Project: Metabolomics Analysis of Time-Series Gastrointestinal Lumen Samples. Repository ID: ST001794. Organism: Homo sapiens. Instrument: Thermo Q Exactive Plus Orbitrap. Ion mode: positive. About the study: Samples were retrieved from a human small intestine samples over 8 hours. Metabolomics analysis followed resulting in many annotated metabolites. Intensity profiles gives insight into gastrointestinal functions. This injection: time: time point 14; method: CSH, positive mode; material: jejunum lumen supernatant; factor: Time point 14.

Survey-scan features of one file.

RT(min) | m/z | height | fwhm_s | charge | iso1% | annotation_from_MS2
3.32 | 449.2867 | 4.3e6 | 2 | 1 | 24 |
3.32 | 747.5953 | 2.4e6 | 2 | - | - |
3.32 | 393.2917 | 1.3e6 | 7 | 1 | 11 |
3.32 | 359.3171 | 1.3e6 | 2 | 1 | 20 |
3.32 | 739.6092 | 1.0e6 | 2 | - | - |
3.32 | 721.5612 | 9.9e5 | 1 | - | - |
3.32 | 236.1686 | 9.9e5 | 6 | 1 | 14 |
3.37 | 336.3273 | 2.3e6 | 3 | 1 | 24 | C22H41NO [M+H]+
3.47 | 533.3833 | 2.9e6 | 2 | 1 | 34 |
3.47 | 556.4598 | 2.0e6 | 2 | 1 | 40 |
3.48 | 528.4279 | 1.9e6 | 4 | 1 | 40 | C30H58NO6+
3.50 | 149.0238 | 3.1e7 | 2 | 1 | 12 | C8H5O3+
3.50 | 214.1000 | 9.9e5 | 54 | - | - |
3.51 | 391.2856 | 2.2e8 | 3 | 1 | 26 |
3.51 | 436.3436 | 1.2e8 | 3 | 1 | 29 |
3.51 | 478.3908 | 4.6e7 | 3 | 1 | 32 | C29H52NO4+
3.51 | 413.2676 | 4.5e7 | 3 | 1 | 26 |
3.51 | 492.4064 | 3.1e7 | 3 | 1 | 34 |
3.51 | 803.5465 | 2.4e7 | 2 | 1 | 54 |
3.51 | 464.3751 | 8.3e6 | 3 | 1 | 33 |
3.51 | 435.3233 | 5.3e6 | 3 | - | - |
3.51 | 279.1601 | 4.4e6 | 2 | 1 | 14 |
3.51 | 429.2417 | 3.5e6 | 3 | 1 | 24 |
3.51 | 422.3279 | 2.3e6 | 3 | 1 | 21 | C25H44NO4+
3.51 | 798.5913 | 1.7e6 | 2 | 1 | 61 |
3.51 | 450.3593 | 1.6e6 | 3 | 1 | 29 |
3.51 | 610.4335 | 1.5e6 | 2 | 1 | 34 | C34H60NO8+
3.51 | 167.0344 | 1.3e6 | 2 | - | - | C8H7O4+
3.51 | 121.0288 | 1.2e6 | 2 | - | - |
3.51 | 449.3390 | 1.0e6 | 3 | 1 | 33 |
3.54 | 371.3169 | 3.9e6 | 3 | 1 | 21 | Di(2-ethylhexyl) adipate, C22H42O4 [M+H]+
3.54 | 416.3749 | 3.5e6 | 2 | 1 | 28 |
3.54 | 388.3435 | 9.0e5 | 2 | 1 | 22 |
3.57 | 636.4626 | 3.0e6 | 3 | 1 | 33 | C33H67NO8P+
3.57 | 360.3273 | 2.1e6 | 2 | 1 | 26 | C24H42NO+
3.65 | 368.4266 | 1.6e6 | 3 | 1 | 27 |
3.73 | 158.0277 | 1.4e7 | 36 | - | - |
3.73 | 141.0010 | 5.0e6 | 11 | 1 | 7 |
3.73 | 214.0810 | 1.1e6 | 39 | - | - |
3.75 | 476.3308 | 1.3e6 | 2 | 1 | 28 |
3.75 | 393.2918 | 1.1e6 | 5 | 1 | 10 |
3.75 | 546.4094 | 8.9e5 | 2 | 1 | 40 |
3.76 | 338.3430 | 1.4e8 | 3 | 1 | 25 | C22H44NO+
3.76 | 360.3250 | 4.4e7 | 3 | 1 | 25 |
3.76 | 675.6789 | 4.3e7 | 2 | 1 | 50 | C44H87N2O2+
3.76 | 697.6610 | 6.0e6 | 3 | 1 | 48 | C44H86N2NaO2+
3.76 | 149.0239 | 5.3e6 | 5 | - | - | C8H5O3+
3.76 | 382.3806 | 1.6e6 | 4 | 1 | 24 |
3.76 | 321.3164 | 1.4e6 | 3 | 1 | 24 |
3.76 | 140.0687 | 9.1e5 | 3 | - | - |
3.77 | 383.4010 | 4.0e6 | 4 | 1 | 24 |
3.82 | 740.5256 | 3.9e6 | 3 | 1 | 49 |
3.82 | 762.5079 | 1.3e6 | 3 | 1 | 42 |
3.85 | 413.2679 | 5.2e6 | 33 | 1 | 27 |
3.89 | 149.0239 | 3.1e6 | 8 | - | - | C8H5O3+
3.89 | 419.3172 | 1.6e6 | 7 | 1 | 27 |
3.94 | 441.2992 | 9.9e5 | 11 | 1 | 30 |
4.02 | 939.6001 | 1.6e6 | 3 | 1 | 70 |
4.02 | 934.6447 | 1.1e6 | 3 | 1 | 61 |
4.02 | 955.5742 | 1.1e6 | 3 | 1 | 68 |
4.08 | 141.0010 | 5.1e6 | 23 | - | - |
4.09 | 599.4308 | 3.4e6 | 3 | 1 | 39 |
4.09 | 388.3589 | 2.7e6 | 3 | 1 | 28 | C26H46NO+
4.16 | 716.5256 | 3.0e6 | 3 | 1 | 44 |
4.18 | 149.0239 | 1.3e6 | 5 | - | - | C8H5O3+
4.23 | 742.5414 | 1.5e6 | 7 | 1 | 49 |
4.32 | 149.0240 | 1.5e6 | 6 | - | - | C8H5O3+
4.32 | 366.3745 | 1.1e6 | 3 | 1 | 27 |
4.33 | 439.3798 | 5.4e6 | 3 | 1 | 30 | C27H51O4+
4.34 | 479.3726 | 2.8e7 | 4 | 1 | 29 |
4.34 | 474.4173 | 1.2e7 | 3 | 1 | 28 | DG 24:0, C27H52O5 [M+NH4]+
4.34 | 502.4485 | 6.7e6 | 3 | 1 | 30 |
4.34 | 935.7565 | 6.3e6 | 3 | 1 | 57 | C54H104NaO10+
4.34 | 257.2122 | 4.3e6 | 3 | 1 | 13 | C15H29O3+
4.34 | 558.5117 | 2.0e6 | 3 | 1 | 35 |
4.34 | 547.3605 | 1.7e6 | 4 | 1 | 27 |
4.34 | 544.4959 | 1.4e6 | 3 | 1 | 36 |
4.34 | 495.3466 | 1.4e6 | 5 | - | - |
4.35 | 149.0239 | 1.8e6 | 2 | - | - | C8H5O3+
4.38 | 159.0117 | 9.4e5 | 92 | - | - |
4.45 | 214.1021 | 9.2e5 | 47 | - | - |
4.45 | 731.5967 | 9.2e5 | 3 | 1 | 45 | C44H79N2O6+
4.46 | 447.3487 | 1.0e6 | 6 | 1 | 31 |
4.58 | 158.0277 | 1.5e7 | 24 | - | - |
4.58 | 149.0240 | 1.3e6 | 16 | - | - | C8H5O3+
4.58 | 714.5703 | 2.6e6 | 3 | 1 | 48 |
4.58 | 553.3923 | 1.0e6 | 3 | 1 | 34 |
4.58 | 531.4103 | 1.0e6 | 4 | 1 | 32 | C30H59O5S+
4.75 | 738.5522 | 2.0e6 | 4 | 1 | 41 |
4.75 | 716.5703 | 1.4e6 | 4 | 1 | 40 | C40H78NO9+
4.82 | 413.2679 | 4.9e6 | 30 | - | - |
4.82 | 703.5778 | 1.0e6 | 4 | 1 | 42 |
4.86 | 414.2713 | 1.4e6 | 30 | - | - |
4.89 | 149.0239 | 1.8e6 | 5 | - | - | C8H5O3+
4.89 | 806.5735 | 1.8e6 | 4 | 1 | 50 | C46H81NO8P+
4.91 | 376.3970 | 1.3e6 | 4 | 1 | 33 |
4.92 | 716.5702 | 3.8e6 | 3 | 1 | 45 | HexCer 34:1;O3, C40H77NO9 [M+H]+
4.92 | 738.5522 | 1.8e6 | 4 | 1 | 52 |
4.92 | 706.5412 | 1.3e6 | 3 | 1 | 44 | C38H76NO8P [M+H]+
4.92 | 698.5595 | 1.2e6 | 3 | 1 | 38 | HexCer 34:2;O2, C40H75NO8 [M+H]+
4.93 | 226.9524 | 1.4e6 | 46 | - | - |
4.94 | 369.3531 | 3.9e6 | 4 | 1 | 29 | C27H45+
4.95 | 149.0240 | 1.9e6 | 7 | - | - | C8H5O3+
5.04 | 782.5729 | 1.1e6 | 5 | 1 | 51 |
5.05 | 214.1027 | 1.0e6 | 28 | 1 | 11 |
5.07 | 149.0239 | 1.6e6 | 10 | - | - | C8H5O3+
5.14 | 758.5727 | 1.4e6 | 4 | 1 | 45 |
5.14 | 1097.8693 | 1.0e6 | 3 | 2 | 128 |
5.15 | 717.5934 | 1.1e8 | 3 | 1 | 45 |
5.15 | 739.5752 | 2.6e7 | 4 | 1 | 45 | C40H81N2O6P [M+Na]+
5.15 | 807.5633 | 2.7e6 | 5 | 1 | 43 |
5.15 | 1456.1610 | 2.3e6 | 3 | 1 | 84 |
5.15 | 740.0768 | 2.2e6 | 3 | 1 | 14 |
5.15 | 179.3949 | 1.2e6 | 3 | - | - |
5.16 | 536.1676 | 1.7e6 | 4 | 1 | 52 |
5.20 | 965.6219 | 1.1e6 | 4 | 1 | 51 |
5.23 | 214.0858 | 1.9e6 | 3 | - | - |
5.30 | 784.5887 | 1.2e6 | 5 | 1 | 53 |
5.32 | 141.0010 | 5.2e6 | 91 | - | - |
5.32 | 149.0240 | 1.4e6 | 5 | - | - | C8H5O3+
5.33 | 214.1017 | 1.1e6 | 31 | - | - |
5.38 | 413.2679 | 5.0e6 | 21 | 1 | 27 |
5.45 | 149.0239 | 1.8e6 | 8 | 1 | 10 | C8H5O3+
5.45 | 744.6014 | 9.0e5 | 4 | 1 | 51 | C42H81NO9 [M+H]+
5.46 | 397.3844 | 1.8e6 | 4 | 1 | 36 |
5.46 | 226.9523 | 1.5e6 | 19 | - | - |
5.51 | 479.3944 | 1.5e6 | 50 | 1 | 16 |
5.51 | 540.5373 | 1.4e6 | 6 | 1 | 35 | C34H70NO3+
5.52 | 773.5335 | 4.0e6 | 5 | 1 | 41 |
5.52 | 795.5155 | 1.6e6 | 6 | 1 | 49 |
5.54 | 734.5723 | 4.1e6 | 5 | 1 | 43 |
5.54 | 660.5596 | 4.0e6 | 4 | 1 | 50 |
5.54 | 796.6097 | 1.7e6 | 4 | 1 | 44 |
5.55 | 579.5370 | 1.9e7 | 5 | 1 | 42 | C37H71O4+
5.55 | 768.5781 | 1.7e7 | 5 | 1 | 46 | PG 34:0, C40H79O10P [M+NH4]+
5.55 | 632.5275 | 6.7e6 | 4 | 1 | 42 | DG 36:5, C39H66O5 [M+NH4]+
5.55 | 751.5515 | 4.7e6 | 5 | 1 | 44 |
5.57 | 492.4423 | 2.3e6 | 3 | 1 | 34 | C31H58NO3+
5.57 | 637.4829 | 2.2e6 | 5 | 1 | 39 |
5.57 | 149.0239 | 1.9e6 | 5 | - | - | C8H5O3+
5.58 | 760.5882 | 1.0e7 | 5 | 1 | 46 | C42H82NO8P [M+H]+
5.58 | 1194.8236 | 2.2e6 | 3 | 1 | 79 |
5.58 | 1222.8521 | 1.4e6 | 3 | 1 | 66 |
5.61 | 149.0239 | 1.4e6 | 4 | - | - | C8H5O3+
5.62 | 214.1020 | 1.0e6 | 23 | - | - |
5.72 | 560.5038 | 1.0e6 | 5 | 1 | 36 |
5.75 | 413.2678 | 5.4e6 | 25 | 1 | 25 |
5.75 | 226.9523 | 1.7e6 | 25 | - | - |
5.75 | 149.0239 | 1.6e6 | 9 | - | - | C8H5O3+
5.80 | 722.5961 | 1.2e6 | 3 | 1 | 45 |
5.80 | 610.1869 | 9.7e5 | 4 | 1 | 56 |
5.83 | 149.0239 | 1.4e6 | 4 | - | - | C8H5O3+
5.87 | 587.3403 | 1.6e6 | 4 | 1 | 44 |
5.89 | 613.4827 | 3.3e6 | 5 | 1 | 42 |
5.89 | 608.5273 | 1.7e6 | 5 | 1 | 42 |
5.92 | 537.3969 | 1.7e6 | 4 | 1 | 32 |
5.92 | 532.4414 | 9.1e5 | 4 | 1 | 30 |
6.00 | 639.4984 | 1.6e7 | 2 | 1 | 42 |
6.00 | 130.1596 | 7.5e6 | 164 | - | - | C8H20N+
6.00 | 662.5751 | 3.5e6 | 2 | 1 | 41 |
6.00 | 678.5694 | 3.0e6 | 5 | 1 | 45 | C41H76NO6+
6.00 | 655.4726 | 2.2e6 | 2 | 1 | 37 |
6.03 | 214.1021 | 1.0e6 | 21 | - | - |
6.04 | 141.0009 | 5.4e6 | 27 | - | - |
6.04 | 694.4975 | 1.4e6 | 6 | 1 | 49 |
6.04 | 721.5098 | 1.3e6 | 6 | - | - |
6.05 | 553.5403 | 3.4e6 | 4 | - | - |
6.05 | 1372.9701 | 2.4e6 | 4 | 1 | 34 |
6.06 | 663.4563 | 1.9e8 | 4 | 1 | 46 |
6.06 | 1342.9318 | 1.5e7 | 4 | 1 | 95 |
6.06 | 165.8609 | 2.0e6 | 4 | - | - |
6.06 | 772.6328 | 1.6e6 | 5 | 1 | 43 |
6.06 | 1325.9056 | 1.4e6 | 3 | 1 | 81 |
6.06 | 165.8654 | 1.3e6 | 4 | - | - |
6.06 | 170.1174 | 1.0e6 | 4 | - | - |
6.06 | 706.4979 | 9.3e5 | 4 | - | - |
6.06 | 166.1117 | 8.9e5 | 4 | - | - |
6.06 | 680.4826 | 9.7e7 | 4 | 1 | 46 |
6.07 | 750.5611 | 8.9e7 | 6 | 1 | 52 |
6.07 | 764.5767 | 8.9e7 | 5 | 1 | 53 |
6.07 | 708.5141 | 5.6e7 | 6 | 1 | 46 |
6.07 | 634.5429 | 1.5e7 | 8 | 1 | 44 | C39H72NO5+
6.07 | 552.5369 | 8.8e6 | 4 | - | - | Cer 35:1;O2, C35H69NO3 [M+H]+
6.07 | 736.5453 | 8.1e6 | 6 | 1 | 54 |
6.07 | 778.5926 | 5.7e6 | 4 | 1 | 56 |
6.07 | 1370.9627 | 5.3e6 | 5 | 1 | 104 |
6.07 | 534.5262 | 3.1e6 | 5 | 1 | 40 | C35H68NO2+
6.07 | 327.0792 | 1.7e6 | 4 | - | - |
6.07 | 1413.0102 | 1.4e6 | 4 | 1 | 110 |
6.07 | 554.5442 | 9.6e5 | 3 | - | - |
6.07 | 187.6368 | 9.4e5 | 6 | - | - |
6.08 | 707.4936 | 3.7e6 | 7 | - | - |
6.08 | 1347.8862 | 3.6e6 | 5 | 1 | 104 |
6.08 | 722.5322 | 1.0e6 | 6 | 1 | 40 |
6.10 | 685.4380 | 1.0e7 | 7 | 1 | 45 |
6.10 | 574.5193 | 1.6e6 | 7 | - | - |
6.10 | 662.5751 | 1.2e6 | 10 | 1 | 40 |
6.10 | 1301.9475 | 1.1e6 | 7 | 1 | 70 |
6.22 | 627.4985 | 1.4e6 | 4 | 1 | 41 |
6.22 | 226.9523 | 1.6e6 | 25 | - | - |
